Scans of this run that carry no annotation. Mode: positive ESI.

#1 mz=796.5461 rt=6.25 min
minor, ≤ 15 % | 338.3060; 611.5402
major, > 15 % | 184.0736; 361.2743; 784.5886

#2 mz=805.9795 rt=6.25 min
minor, ≤ 15 % | 338.3052; 361.2747; 611.5452; 623.5026; 747.4974; 747.5749; 803.9998
major, > 15 % | 184.0732; 784.5821; 796.5656

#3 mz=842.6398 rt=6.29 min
minor, ≤ 15 % | 184.0730; 649.5161; 656.5679; 700.5314; 782.5663
major, > 15 % | 655.5671; 657.5716; 699.5347; 701.5400; 784.5836; 840.5599

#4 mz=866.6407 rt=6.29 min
major, > 15 % | 184.0733; 725.5485; 808.5837; 858.6024

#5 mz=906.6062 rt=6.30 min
minor, ≤ 15 % | 629.5507; 681.5669
major, > 15 % | 184.0723; 725.5510; 808.5880; 858.6012; 866.5727

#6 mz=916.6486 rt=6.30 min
minor, ≤ 15 % | 184.0724; 629.5538; 731.5867; 785.5814
major, > 15 % | 725.5500; 808.5843; 858.6029; 866.5812; 906.5974; 916.6537

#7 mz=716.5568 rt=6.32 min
minor, ≤ 15 % | 579.5378; 649.5216; 714.2701
major, > 15 % | 184.0727; 575.5028; 716.5494

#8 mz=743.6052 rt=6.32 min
minor, ≤ 15 % | 600.5063; 601.5112; 602.5142
major, > 15 % | 184.0730; 575.5051; 716.5576

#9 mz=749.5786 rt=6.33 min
minor, ≤ 15 % | 185.0750; 361.2751; 362.2752; 388.2628; 389.2646; 483.2742; 600.5051; 601.5049
major, > 15 % | 184.0729; 359.2589; 360.2626; 390.2766; 391.2797; 575.5032; 602.5155; 608.5106; 716.5549; 743.5408

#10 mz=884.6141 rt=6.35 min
minor, ≤ 15 % | 699.5307; 784.5843
major, > 15 % | 184.0727; 834.6015; 884.6177

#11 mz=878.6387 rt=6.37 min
minor, ≤ 15 % | 185.0756
major, > 15 % | 184.0732; 786.5945; 820.5854

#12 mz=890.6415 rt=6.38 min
minor, ≤ 15 % | 184.0725; 264.2682; 548.5418; 566.5526; 872.6512
major, > 15 % | 786.5930; 820.5844; 832.5858; 878.5735; 890.6453

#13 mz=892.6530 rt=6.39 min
minor, ≤ 15 % | 184.0731; 548.5390; 786.5928; 832.5837; 872.6458; 878.5788
major, > 15 % | 820.5814; 834.6017; 890.6315; 892.6553

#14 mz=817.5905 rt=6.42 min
minor, ≤ 15 % | 184.0733; 675.5356
major, > 15 % | 676.5385; 734.5705; 772.5856

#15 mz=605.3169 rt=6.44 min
minor, ≤ 15 % | 117.0103; 347.1793; 441.3012
major, > 15 % | 575.3010; 605.3168

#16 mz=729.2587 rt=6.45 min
minor, ≤ 15 % | 347.1811; 605.5504
major, > 15 % | 575.3041; 605.3172

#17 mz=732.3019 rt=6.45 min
minor, ≤ 15 % | 125.0000; 575.3060; 605.3175; 714.5989; 730.2747
major, > 15 % | 184.0734; 185.0761

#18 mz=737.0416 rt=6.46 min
minor, ≤ 15 % | 124.9997; 186.0777
major, > 15 % | 184.0731; 185.0762; 732.6114

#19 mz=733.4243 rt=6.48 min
minor, ≤ 15 % | 186.0777
major, > 15 % | 184.0725; 185.0752

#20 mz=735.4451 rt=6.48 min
minor, ≤ 15 % | 86.0970; 124.9995; 184.8561; 184.9653; 478.3286; 479.3347; 496.3416; 497.3441; 552.5063; 733.6161
major, > 15 % | 184.0726; 185.0746; 733.2330

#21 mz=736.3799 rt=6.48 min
minor, ≤ 15 % | 124.9992; 497.3399; 734.2342
major, > 15 % | 184.0728; 185.0754; 186.0772

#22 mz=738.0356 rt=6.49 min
minor, ≤ 15 % | 125.0000
major, > 15 % | 184.0733; 185.0764; 186.0779

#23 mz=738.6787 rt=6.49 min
minor, ≤ 15 % | 187.0801
major, > 15 % | 184.0731; 185.0762; 186.0775; 736.5784

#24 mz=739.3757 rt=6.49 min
minor, ≤ 15 % | 188.0799; 736.2236
major, > 15 % | 184.0728; 185.0765; 186.0772; 187.0803; 736.5773; 737.5790

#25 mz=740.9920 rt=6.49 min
minor, ≤ 15 % | 184.0727; 185.0790; 186.0771; 736.5822
major, > 15 % | 737.5844; 738.5846

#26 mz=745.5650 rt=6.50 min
minor, ≤ 15 % | 573.4924; 604.5328; 697.4808; 735.5771; 738.5848
major, > 15 % | 184.0731; 601.5208; 734.5697; 742.5677

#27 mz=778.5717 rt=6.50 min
minor, ≤ 15 % | 184.0733; 579.5319; 601.5208; 734.5718; 745.5945; 756.5525
major, > 15 % | 637.5187; 742.5677

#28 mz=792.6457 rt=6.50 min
minor, ≤ 15 % | 607.5552; 742.5640
major, > 15 % | 184.0733; 637.5215; 651.5340; 734.5710; 778.5425

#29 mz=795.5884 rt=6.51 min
minor, ≤ 15 % | 607.5558; 637.5220; 737.5873; 778.5488; 792.5227; 795.5983
major, > 15 % | 184.0738; 579.5378; 651.5347; 734.5735; 792.5919

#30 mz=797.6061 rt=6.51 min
minor, ≤ 15 % | 185.0767; 581.5433; 606.5643; 607.5721; 637.5203; 654.5425; 656.5813; 736.5756; 737.5851
major, > 15 % | 184.0723; 579.5342; 651.5345; 734.5695; 778.5504; 792.5892; 795.6024

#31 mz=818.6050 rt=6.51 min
minor, ≤ 15 % | 677.5396; 735.5676
major, > 15 % | 184.0728; 760.5858; 810.6027

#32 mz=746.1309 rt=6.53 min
minor, ≤ 15 % | 185.0739; 266.2819; 279.2699; 434.2662; 734.5771; 735.5704
major, > 15 % | 184.0728; 311.2577; 364.2632; 533.4924; 674.5125

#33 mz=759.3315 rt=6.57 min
minor, ≤ 15 % | 184.0731; 354.2816
major, > 15 % | 609.5254; 750.5428

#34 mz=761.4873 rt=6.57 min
minor, ≤ 15 % | 86.0969; 124.9995; 184.8557; 184.9644; 496.3373; 497.3421; 505.3441; 523.3583; 578.5198; 609.5255; 750.5475; 759.6284
major, > 15 % | 184.0725; 185.0742; 759.1629

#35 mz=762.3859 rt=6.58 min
minor, ≤ 15 % | 124.9998; 760.1636
major, > 15 % | 184.0730; 185.0755; 186.0772

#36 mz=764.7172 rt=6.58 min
minor, ≤ 15 % | 125.0002; 187.0801; 579.5317; 623.5020
major, > 15 % | 184.0737; 185.0763; 186.0782; 762.5926

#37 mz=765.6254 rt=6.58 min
minor, ≤ 15 % | 187.0802; 188.0801; 580.5380
major, > 15 % | 184.0731; 185.0766; 186.0781; 579.5347; 623.5029; 624.5087; 762.5906

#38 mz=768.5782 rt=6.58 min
minor, ≤ 15 % | 185.0774; 186.0784; 579.5320; 580.5390; 623.5045; 624.5064; 765.5205
major, > 15 % | 184.0738; 627.5343; 760.5847; 762.5858; 764.5986; 765.6008; 768.5714

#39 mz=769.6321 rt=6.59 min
minor, ≤ 15 % | 185.0758; 579.5353; 580.5375; 623.5012; 624.5090; 762.5920
major, > 15 % | 184.0739; 627.5359; 628.5367; 760.5854; 761.5878; 764.6004; 765.5946

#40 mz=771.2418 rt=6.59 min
minor, ≤ 15 % | 185.0773; 579.5217; 580.5576; 624.5151; 630.5467; 723.5024; 762.5930
major, > 15 % | 184.0736; 627.5294; 628.5359; 760.5841; 761.5870; 764.5955; 765.5986; 768.5679; 769.5749

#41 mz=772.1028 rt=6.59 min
minor, ≤ 15 % | 146.9823; 185.0748; 579.5321; 599.5034; 600.4911; 723.4909; 724.5098; 762.5862; 765.6027
major, > 15 % | 184.0731; 627.5354; 628.5396; 760.5867; 761.5815; 764.5987; 768.5742; 769.5751

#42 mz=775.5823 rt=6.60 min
minor, ≤ 15 % | 292.2988; 508.2827; 509.2833; 756.5347; 757.5366
major, > 15 % | 385.2744; 386.2781; 390.2778; 391.2804; 633.5240; 634.5270

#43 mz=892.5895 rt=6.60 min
minor, ≤ 15 % | 184.0728; 391.2785; 633.5250; 634.5253; 751.5662; 757.5393
major, > 15 % | 385.2729; 386.2779; 390.2776; 774.5433; 775.5499; 834.6000

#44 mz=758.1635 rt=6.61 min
minor, ≤ 15 % | 185.0744; 739.6089
major, > 15 % | 184.0728

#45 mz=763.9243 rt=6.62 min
minor, ≤ 15 % | 124.9993; 187.0794; 623.5062
major, > 15 % | 184.0727; 185.0760; 186.0771; 757.6227; 758.6226

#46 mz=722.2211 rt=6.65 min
minor, ≤ 15 % | 266.2842; 279.2686; 460.2821; 551.5038; 682.5130; 692.5230
major, > 15 % | 337.2745; 364.2619; 559.5079; 700.5291

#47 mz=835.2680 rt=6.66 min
minor, ≤ 15 % | 86.0976; 125.0001; 184.8564; 184.9612; 524.3684; 525.3728; 786.6052
major, > 15 % | 184.0729; 185.0751; 832.9426

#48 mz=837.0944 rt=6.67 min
minor, ≤ 15 % | 124.9995; 186.0780; 652.5352; 833.9440
major, > 15 % | 184.0734; 185.0762

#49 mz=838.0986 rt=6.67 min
minor, ≤ 15 % | 124.9999; 187.0806; 652.5349; 834.9426
major, > 15 % | 184.0734; 185.0764; 186.0777; 653.5452

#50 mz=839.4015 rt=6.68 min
minor, ≤ 15 % | 185.0768; 186.0774; 187.0797; 652.5381; 653.5506; 654.5550; 836.6076
major, > 15 % | 184.0730; 837.6124

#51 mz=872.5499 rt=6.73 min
minor, ≤ 15 % | 390.2773; 813.4797; 814.6182
major, > 15 % | 387.2906; 635.5382; 776.5623; 872.5617

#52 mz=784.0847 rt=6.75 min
minor, ≤ 15 % | 184.0737; 361.2732; 390.2792; 609.5172
major, > 15 % | 627.5360; 750.5487; 768.5632

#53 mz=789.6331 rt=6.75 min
minor, ≤ 15 % | 361.2726; 609.5275
major, > 15 % | 184.0734; 185.0764; 186.0781; 627.5365; 750.5507; 768.5626; 784.5839

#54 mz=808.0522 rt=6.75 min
minor, ≤ 15 % | 185.0764; 186.0778; 627.5320; 750.5486; 768.5611; 784.5840
major, > 15 % | 184.0736; 789.6137

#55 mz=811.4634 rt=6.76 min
minor, ≤ 15 % | 86.0976; 125.0001; 184.9614; 524.3726; 525.3760; 809.0233
major, > 15 % | 184.0733; 185.0757

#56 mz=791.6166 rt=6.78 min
minor, ≤ 15 % | 264.2675; 383.2575; 385.2757; 392.2881; 774.5215; 791.6085
major, > 15 % | 184.0735; 520.5064; 651.5343; 774.5990

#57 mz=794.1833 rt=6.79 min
major, > 15 % | 651.5340; 652.5378; 653.5403

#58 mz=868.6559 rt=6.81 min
minor, ≤ 15 % | 184.0732; 649.5167; 653.5403; 727.5662; 773.5112; 820.5898
major, > 15 % | 810.5999; 832.5831; 868.6498

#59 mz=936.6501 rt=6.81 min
minor, ≤ 15 % | 652.5388; 727.5673; 793.5565; 832.5822
major, > 15 % | 184.0725; 810.6013; 868.6498; 936.6475

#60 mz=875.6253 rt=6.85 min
minor, ≤ 15 % | 184.0727; 629.5474; 774.5425; 796.5798
major, > 15 % | 651.5323; 673.5114; 771.4930; 814.5374; 814.6142; 875.6257

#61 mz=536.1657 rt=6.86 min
minor, ≤ 15 % | 147.0661; 149.0443; 167.0556; 221.0854; 223.0643; 225.0420; 239.0917; 283.0284; 297.0809; 344.9787; 359.0271; 415.0714
major, > 15 % | 281.0507; 299.0608; 415.0356; 503.1097; 519.1431; 536.1675

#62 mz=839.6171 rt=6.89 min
minor, ≤ 15 % | 124.9996; 185.0768; 480.3443; 504.3458; 654.5515
major, > 15 % | 184.0732; 603.5356; 744.5912; 839.6276

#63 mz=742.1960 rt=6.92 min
minor, ≤ 15 % | 262.2556; 293.2296; 311.2381; 528.5180; 550.5575; 564.5359; 568.5588; 587.5469; 695.5063; 713.5154; 728.5588
major, > 15 % | 385.2755; 546.5253; 730.5415

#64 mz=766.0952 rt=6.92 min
minor, ≤ 15 % | 146.9820; 184.0738; 293.2290; 311.2402; 587.5387; 625.5090; 625.5434; 627.5247; 695.4923; 695.5248; 713.5174; 728.5570; 742.5494
major, > 15 % | 385.2747; 546.5261; 707.5031; 730.5430; 742.5841

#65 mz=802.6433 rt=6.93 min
minor, ≤ 15 % | 341.3054; 390.2757; 413.3063; 635.5420; 661.5587
major, > 15 % | 184.0737; 627.5371; 744.5922; 776.5981

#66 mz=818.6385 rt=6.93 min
minor, ≤ 15 % | 390.2801; 413.3059; 627.5361; 633.5820; 661.5547
major, > 15 % | 184.0737; 677.5483; 744.5942; 760.5893; 776.5984; 802.6273

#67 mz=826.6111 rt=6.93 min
minor, ≤ 15 % | 627.5374; 633.5816; 768.5585; 776.5907; 802.5735; 802.6274
major, > 15 % | 184.0731; 677.5484; 744.5887; 760.5838; 818.6083; 826.6017

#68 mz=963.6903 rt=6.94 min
minor, ≤ 15 % | 185.0768; 627.5389; 677.5532; 753.5752; 760.5895; 768.5436; 768.5739; 776.5994; 802.5571; 802.6520; 959.5962; 960.5973
major, > 15 % | 184.0730; 744.5881; 818.5999; 826.6114; 836.6166; 894.6093

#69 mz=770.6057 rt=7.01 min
minor, ≤ 15 % | 313.2737; 342.3083; 364.2611; 535.5082; 627.5349; 628.5391; 676.5284; 762.6017
major, > 15 % | 184.0728; 629.5469; 770.5980

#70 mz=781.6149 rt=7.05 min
minor, ≤ 15 % | 124.9994; 478.3297; 492.3421; 506.3602; 510.3574; 524.3707; 579.5340; 598.5502; 722.5463
major, > 15 % | 184.0730; 762.6027; 781.6078

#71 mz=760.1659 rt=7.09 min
minor, ≤ 15 % | 185.0761; 364.2613; 389.3062; 574.5146; 611.5398; 635.5427
major, > 15 % | 184.0731; 613.5568; 752.5595; 754.5751

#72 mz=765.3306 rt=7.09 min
minor, ≤ 15 % | 187.0800; 613.5562; 752.5593; 754.5720; 759.6395; 763.1686
major, > 15 % | 184.0730; 185.0759; 186.0771; 760.6137

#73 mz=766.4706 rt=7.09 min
minor, ≤ 15 % | 187.0793; 763.1697; 764.6091
major, > 15 % | 184.0727; 185.0756; 186.0779; 760.6111

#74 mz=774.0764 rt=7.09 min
minor, ≤ 15 % | 185.0757; 186.0768; 760.6246; 762.5977; 763.6010; 764.6095
major, > 15 % | 184.0726; 765.6105; 766.6136

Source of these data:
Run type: pooled QC
Method: QTOF positive mode
Study: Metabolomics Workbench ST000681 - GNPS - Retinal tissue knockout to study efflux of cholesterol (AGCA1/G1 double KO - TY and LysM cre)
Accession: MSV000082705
